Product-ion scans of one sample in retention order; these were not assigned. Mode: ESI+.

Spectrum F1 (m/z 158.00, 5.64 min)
strong (>30%): 106.9922 115.9643 117.9597 125.0026
medium (5-30%): 55.9351 74.9381 76.9335 78.9975 92.9485 97.0080 102.0917 128.9508 133.9747 135.9700

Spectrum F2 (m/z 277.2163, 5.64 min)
strong (>30%): 67.0548 79.0548 81.0704 93.0703 95.0859 107.0858 121.1014 135.1169 149.1325
medium (5-30%): 69.0705 105.0703 109.1015 133.1012 277.2165

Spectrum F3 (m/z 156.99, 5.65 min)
strong (>30%): 106.9922 115.9643 125.0026
medium (5-30%): 74.9381 78.9975 92.9485 97.0080 133.9747
weak (<5%): 142.0778

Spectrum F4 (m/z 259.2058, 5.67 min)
strong (>30%): 133.1013 145.1011 159.1169 173.1325 201.1637 259.2056
medium (5-30%): 95.0859 105.0702 119.0857 147.1166 157.1011 185.1325 199.1478 241.1947

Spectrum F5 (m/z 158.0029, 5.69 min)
strong (>30%): 97.0080 106.9923 115.9643 117.9597 125.0027
medium (5-30%): 55.9351 74.9381 76.9335 78.9976 92.9485 102.0917 128.9509 133.9748 135.9701

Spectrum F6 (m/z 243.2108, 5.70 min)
strong (>30%): 173.1325 187.1481 243.2108
medium (5-30%): 81.0704 95.0859 109.1014 119.0858 121.1014 135.1170 145.1012 147.1169 159.1169 161.1326 201.1638

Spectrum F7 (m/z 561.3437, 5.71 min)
strong (>30%): 229.1198
medium (5-30%): 177.0888 217.1203 230.1236 257.1509 261.1459 329.1749 379.2222 395.2559 397.2353
weak (<5%): 80.0239 93.0703 161.0572 245.1146

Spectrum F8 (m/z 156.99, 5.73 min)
strong (>30%): 106.9923 115.9643 125.0027
medium (5-30%): 74.9381 78.9976 92.9485 97.0080 133.9747
weak (<5%): 116.9731 142.0777

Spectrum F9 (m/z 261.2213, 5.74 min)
strong (>30%): 67.0549 79.0548 81.0704 93.0703 95.0859 107.0858 109.1015 121.1013 133.1013 135.1168 147.1170 149.1326 243.2104 261.2208

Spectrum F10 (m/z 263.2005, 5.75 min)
strong (>30%): 95.0859 123.0805
medium (5-30%): 67.0549 81.0704 93.0702 105.0701 107.0858 109.1015 121.1013 125.0962 133.1011 137.0960 151.1117 187.1481

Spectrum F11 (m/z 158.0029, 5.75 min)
strong (>30%): 97.0079 106.9922 115.9643 117.9596 125.0026
medium (5-30%): 55.9351 74.9381 76.9335 78.9975 92.9484 102.0917 128.9508 133.9747 135.9700

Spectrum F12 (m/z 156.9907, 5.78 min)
strong (>30%): 115.9642 125.0026
medium (5-30%): 74.9380 78.9975 92.9485 97.0079 106.9922 133.9746
weak (<5%): 142.0777

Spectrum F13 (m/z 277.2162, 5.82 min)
strong (>30%): 67.0548 71.0861 79.0547 81.0703 93.0703 95.0859 107.0858 121.1013 135.1168
medium (5-30%): 69.0704 109.1013 119.0856 149.1324 277.2161

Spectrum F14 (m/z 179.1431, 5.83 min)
strong (>30%): 67.0549 79.0548 81.0704 83.0497 91.0547 93.0703 95.0859 97.0652 105.0701 119.0857 133.1012 155.9746 161.1324 179.1429

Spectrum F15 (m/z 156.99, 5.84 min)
strong (>30%): 115.9643
medium (5-30%): 74.9381 92.9485 97.0080 106.9922 125.0026 133.9747
weak (<5%): 78.9975 142.0779

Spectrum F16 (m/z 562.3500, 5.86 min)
strong (>30%): 229.1197 297.1825 298.1860
medium (5-30%): 161.0575 177.0884 189.0888 193.0839 230.1231 397.2361
weak (<5%): 93.0315 231.1369 245.1144 313.1785 379.2236

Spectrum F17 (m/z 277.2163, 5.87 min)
strong (>30%): 79.0547 81.0704 93.0703 95.0859 107.0858 121.1013 135.1168 235.1690
medium (5-30%): 57.0706 67.0549 69.0704 105.0701 119.0856 149.1325

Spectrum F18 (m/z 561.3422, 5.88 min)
strong (>30%): 229.1197 297.1822
medium (5-30%): 161.0572 193.0837 230.1229 329.1710 397.2355
weak (<5%): 123.0419 203.1039 245.1132 298.1857 313.1772 329.2073 395.2560

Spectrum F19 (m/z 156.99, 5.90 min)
strong (>30%): 74.9381 115.9643
medium (5-30%): 78.9975 92.9485 97.0080 106.9923 125.0027 133.9747
weak (<5%): 142.0779

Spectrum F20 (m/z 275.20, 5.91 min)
strong (>30%): 191.1429
medium (5-30%): 93.0702 95.0858 105.0701 109.1015 111.0808 119.0858 131.0858 133.1010 135.0808 147.1168 159.1169 171.1165 275.2002

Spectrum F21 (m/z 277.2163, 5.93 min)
strong (>30%): 67.0549 69.0705 79.0548 81.0340 81.0704 93.0703 95.0496 95.0859 105.0702 107.0858 121.1014 133.1013 151.1118 277.2161

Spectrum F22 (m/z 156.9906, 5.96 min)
strong (>30%): 115.9643
medium (5-30%): 74.9381 92.9485 97.0080 106.9923 125.0027 133.9747
weak (<5%): 78.9976 142.0778

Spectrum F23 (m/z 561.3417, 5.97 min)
strong (>30%): 161.0573 193.0835 229.1198
medium (5-30%): 81.0705 93.0314 135.0417 162.0605 175.0732 230.1235 243.1355 245.1144 259.1301 261.1091 261.1461

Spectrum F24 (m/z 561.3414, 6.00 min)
strong (>30%): 161.0573 193.0831
medium (5-30%): 80.0238 93.0315 106.0390 174.1017 175.0724 189.0884 229.1197 243.1354 259.1303 261.1093 297.1812 329.1727

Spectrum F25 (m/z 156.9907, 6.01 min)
strong (>30%): 74.9381 115.9643
medium (5-30%): 92.9485 97.0080 106.9922 125.0026 133.9746
weak (<5%): 78.9975 142.0775

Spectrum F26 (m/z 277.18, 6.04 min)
strong (>30%): 137.0597
medium (5-30%): 67.0549 69.0705 79.0547 81.0704 93.0703 95.0859 107.0858 109.1015 111.0443 121.1014 133.1012 135.1168 147.1168

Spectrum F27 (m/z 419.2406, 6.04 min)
strong (>30%): 317.1721
medium (5-30%): 137.0596 235.9775 318.1762 335.1826
weak (<5%): 65.8873 81.0705 93.0701 95.0859 107.0859 121.1014 147.1165 287.0533

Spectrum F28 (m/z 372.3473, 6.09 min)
strong (>30%): 283.2629
medium (5-30%): 284.2659 310.3108 311.3138
weak (<5%): 57.0706 81.0704 95.0859 268.2632 354.3363

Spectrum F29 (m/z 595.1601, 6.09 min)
strong (>30%): 595.1596
medium (5-30%): 135.0441 463.1016 464.1056 580.1358 581.1395
weak (<5%): 136.0477 297.0770 403.0789 404.0876 430.0688 445.0923 549.1167 550.1237

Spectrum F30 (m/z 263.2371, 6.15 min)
strong (>30%): 67.0549 81.0704 95.0859 109.1015
medium (5-30%): 57.0706 69.0706 83.0861 93.0703 107.0858 121.1014 123.1170 133.1013 245.2264 263.2370

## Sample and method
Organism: Euphorbiaceae
Acquired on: Q-Exactive Plus
Preparation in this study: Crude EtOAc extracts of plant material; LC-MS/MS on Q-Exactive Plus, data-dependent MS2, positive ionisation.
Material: plant crude extract
Extract: ethyl acetate
Setting: New Caledonia
Method: Q-Exactive Plus, ddMS2, positive mode
Study: New Caledonian Euphorbiaceae part2
